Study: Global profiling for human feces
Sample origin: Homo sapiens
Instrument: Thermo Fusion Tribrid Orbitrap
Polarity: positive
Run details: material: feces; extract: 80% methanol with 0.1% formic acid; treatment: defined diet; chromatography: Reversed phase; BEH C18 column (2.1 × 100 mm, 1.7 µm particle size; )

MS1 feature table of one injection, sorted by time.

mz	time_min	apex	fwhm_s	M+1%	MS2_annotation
152.0569	1.24	9.3e6	4	-
286.1286	1.24	8.8e6	4	-
181.0721	1.24	8.1e6	5	9
166.0864	1.24	7.5e6	5	-
168.0657	1.24	6.4e6	5	-
196.0969	1.24	6.1e6	5	-
174.1126	1.24	5.3e6	5	9
190.1075	1.24	5.3e6	5	11
203.1391	1.24	4.2e6	5	-
255.1340	1.24	4.0e6	5	11
212.0918	1.24	3.9e6	5	12
196.1333	1.24	3.6e6	5	-
224.1282	1.24	3.5e6	6	-
145.1337	1.24	3.4e6	11	-
229.1184	1.24	3.2e6	5	-
199.0826	1.24	3.1e6	5	-
198.0762	1.24	2.8e6	5	-
247.1289	1.24	2.7e6	4	-
171.1493	1.24	2.5e6	5	-
240.1231	1.24	2.5e6	4	-
254.1023	1.24	2.4e6	6	-
157.0722	1.24	2.2e6	5	-
238.1074	1.24	2.2e6	5	-
172.0970	1.24	2.2e6	6	-
256.1180	1.24	2.0e6	6	-
214.1075	1.24	1.9e6	9	-
219.1340	1.24	1.9e6	6	-
144.0769	1.24	1.9e6	4	-
272.1129	1.24	1.9e6	5	-
199.1078	1.24	1.8e6	6	-
158.1177	1.24	1.7e6	6	-
200.1282	1.24	1.6e6	6	-
171.1129	1.24	1.6e6	7	-
114.0915	1.24	1.5e6	17	-
274.1398	1.24	1.4e6	5	-
98.0967	1.24	1.4e6	6	-
201.1235	1.24	1.4e6	5	-
224.0918	1.26	1.1e7	4	-
153.0408	1.26	9.0e6	5	-
176.1282	1.26	8.7e6	5	-
187.1078	1.26	7.1e6	5	-
210.1125	1.26	6.7e6	5	9
123.0555	1.26	6.1e6	5	-
240.0866	1.26	4.5e6	5	-
220.1194	1.26	4.4e6	5	-
230.1136	1.26	3.5e6	6	-
231.1340	1.26	3.5e6	5	-
270.0973	1.26	3.4e6	5	-
262.1285	1.26	2.8e6	5	-
242.1023	1.26	2.7e6	11	12
277.1394	1.26	2.6e6	5	-
244.1180	1.26	2.6e6	5	-
228.0867	1.26	2.5e6	5	-
140.0344	1.26	2.2e6	7	-
115.0504	1.26	2.2e6	6	-
260.1241	1.26	2.2e6	6	-
146.0813	1.26	2.1e6	6	-
126.0552	1.26	2.0e6	23	-
111.0443	1.26	1.8e6	23	-
188.1282	1.26	1.8e6	9	-
259.1289	1.26	1.7e6	6	-
112.0395	1.26	1.7e6	5	-
83.0494	1.26	1.7e6	94	-
263.1139	1.26	1.6e6	4	-
119.0164	1.26	1.6e6	5	-
227.1027	1.26	1.5e6	7	-
220.0969	1.26	1.4e6	4	-
200.1031	1.29	1.2e7	4	-
162.0585	1.29	9.0e6	4	-
267.1340	1.29	5.1e6	5	-
158.0926	1.29	3.7e6	4	-
180.1021	1.29	3.1e6	12	-
154.0500	1.29	2.0e6	6	-
217.1183	1.31	3.0e6	6	10
194.0813	1.31	2.3e6	9	-
182.0813	1.33	5.9e7	5	9	Tyrosine, C9H11NO3 [M+H]+
165.0548	1.33	2.6e7	5	-
136.0759	1.33	2.2e7	5	-	C8H10NO+
123.0443	1.33	1.0e7	5	7
119.0494	1.33	6.0e6	5	-
147.0442	1.33	5.8e6	5	-
95.0494	1.33	3.4e6	5	-
186.1238	1.33	3.3e6	4	-
91.0545	1.33	3.0e6	5	-
265.1296	1.33	1.6e6	5	-
246.1271	1.33	1.5e6	5	-
220.1194	1.35	5.8e6	7	10
237.0871	1.35	4.3e6	7	13
164.1072	1.35	4.2e6	6	-
231.1452	1.35	1.4e6	5	-
291.1552	1.35	1.4e6	7	-
166.0865	1.37	1.6e7	6	8	C9H12NO2+
215.1028	1.37	4.2e6	7	10
236.1130	1.39	4.4e6	5	-	C9H18NO6+
212.1031	1.39	1.4e6	6	-
194.1178	1.41	5.2e6	5	10	C11H16NO2+
153.0410	1.41	4.4e6	5	-
167.0566	1.41	2.5e6	6	-
158.0814	1.41	2.2e6	7	-
188.0742	1.41	1.9e6	5	-
123.1001	1.41	1.8e6	4	-
247.1290	1.41	1.5e6	13	-
137.0460	1.43	1.6e7	5	-
121.0651	1.43	4.2e6	6	-	C8H9O+
168.1021	1.43	3.8e6	6	9
107.0494	1.43	3.7e6	6	-
186.1126	1.43	2.4e6	7	-
176.1283	1.43	2.0e6	5	-
274.1074	1.45	8.1e6	5	16	C15H16NO4+
205.1184	1.45	1.7e6	6	-
196.0969	1.47	3.4e7	5	11	C10H14NO3+
233.1496	1.47	1.9e6	6	-
160.1334	1.48	6.6e6	5	-	C8H18NO2+
226.1075	1.48	4.0e6	7	11
234.1701	1.48	3.2e6	5	-
174.1238	1.48	2.5e6	5	-
260.1969	1.48	2.2e6	6	-
249.1234	1.48	1.6e6	5	-
182.0813	1.50	6.7e6	6	-	Tyrosine, C9H11NO3 [M+H]+
208.0969	1.50	5.1e6	6	11	C11H14NO3+
189.1235	1.50	5.1e6	6	-
165.0548	1.50	2.8e6	6	-	C9H9O3+
242.1024	1.52	4.2e6	5	12	C11H16NO5+
185.0922	1.52	3.1e6	6	-	C8H13N2O3+
128.0708	1.52	2.9e6	73	5	C6H10NO2+
286.1398	1.52	2.7e6	9	13
219.1340	1.54	7.0e6	6	9
164.1071	1.54	5.2e6	5	9
194.0813	1.54	3.0e6	6	11
175.1078	1.54	2.2e6	5	-
150.0915	1.54	1.9e6	7	-
166.1228	1.54	1.5e6	5	-
237.0982	1.54	1.5e6	5	-
288.2031	1.54	1.4e6	5	-
132.1021	1.57	5.8e7	4	8
127.0504	1.58	6.5e6	6	-	C5H7N2O2+
230.1024	1.58	2.8e6	6	-
190.1438	1.58	1.5e6	6	-
86.0967	1.60	7.6e7	5	6	C5H12N+
132.1021	1.60	6.7e7	5	7
261.1446	1.60	6.0e6	6	12	C11H21N2O5+
127.0392	1.62	6.4e6	39	-	C6H7O3+
153.0409	1.62	1.6e6	5	-
86.0967	1.64	4.7e7	5	-	C5H12N+
146.1177	1.64	5.5e6	6	7	C7H16NO2+
242.1136	1.64	2.1e6	6	-	C10H16N3O4+
100.1123	1.64	1.6e6	6	-
132.1021	1.68	9.4e7	8	0
86.0967	1.68	7.4e7	5	-	C5H12N+
160.0969	1.68	4.4e6	7	6	C7H14NO3+
154.0500	1.68	3.6e6	6	-	C7H8NO3+
160.0758	1.68	1.7e6	5	-
224.0918	1.70	2.3e6	7	11
217.1547	1.70	1.9e6	6	11
252.1343	1.70	1.9e6	4	-
132.1020	1.72	8.4e7	3	0
86.0967	1.72	7.2e7	7	-	C5H12N+
186.0762	1.72	2.8e6	14	9
170.0813	1.72	2.2e6	7	-
188.0918	1.72	1.9e6	7	-
342.1660	1.72	1.8e6	7	15
188.1070	1.74	4.2e6	7	12	C12H14NO+
229.1183	1.74	3.7e6	8	11	C10H17N2O4+
100.0759	1.80	1.2e7	9	-
178.0725	1.80	4.5e6	6	7	C7H8N5O+
248.0918	1.82	1.7e6	5	-	C13H14NO4+
204.1020	1.84	1.6e7	6	11	C12H14NO2+
127.0392	1.84	6.4e6	217	-	C6H7O3+
145.0497	1.84	2.4e6	175	7
196.0969	1.84	2.0e6	7	8	C10H14NO3+
100.0760	1.88	1.3e7	16	-
180.1021	1.88	2.3e6	7	10	C10H14NO2+
269.1133	1.88	2.1e6	8	12
150.0915	1.88	1.6e6	8	9
130.0501	1.92	1.9e6	6	-
204.0868	1.92	1.6e6	6	-
87.0444	1.93	2.1e7	7	4	C4H7O2+
115.0393	1.93	5.2e6	10	5	C5H7O3+
300.1556	1.93	1.4e6	7	14
434.1894	1.99	3.8e6	6	18
278.0887	2.05	1.5e6	8	12
162.0552	2.07	7.3e6	7	9	C9H8NO2+
199.1079	2.09	2.5e6	7	8	C9H15N2O3+
204.1021	2.09	2.1e6	7	-
98.0604	2.09	1.5e6	17	-
278.1389	2.11	3.4e6	6	13	C15H20NO4+
144.0658	2.11	2.4e6	9	6	C6H10NO3+
174.1491	2.11	2.0e6	5	-
245.1610	2.11	1.7e6	6	-
99.0443	2.11	1.6e6	104	-
295.1390	2.13	1.6e6	10	15
100.0759	2.17	1.1e7	6	-
88.0760	2.17	1.4e6	8	-	C4H10NO+
210.1125	2.18	4.2e6	6	11	C11H16NO3+
268.1292	2.18	1.6e6	5	-	C12H18N3O4+
127.0504	2.22	1.8e6	8	-	C5H7N2O2+
217.1547	2.24	8.2e6	6	10
154.0498	2.24	5.5e6	5	-	1-Methyl-6-oxo-1,6-dihydropyridine-3-carboxylic acid, C7H7NO3 [M+H]+
155.0534	2.28	3.6e6	7	-
178.1228	2.30	2.9e6	7	12	C11H16NO+
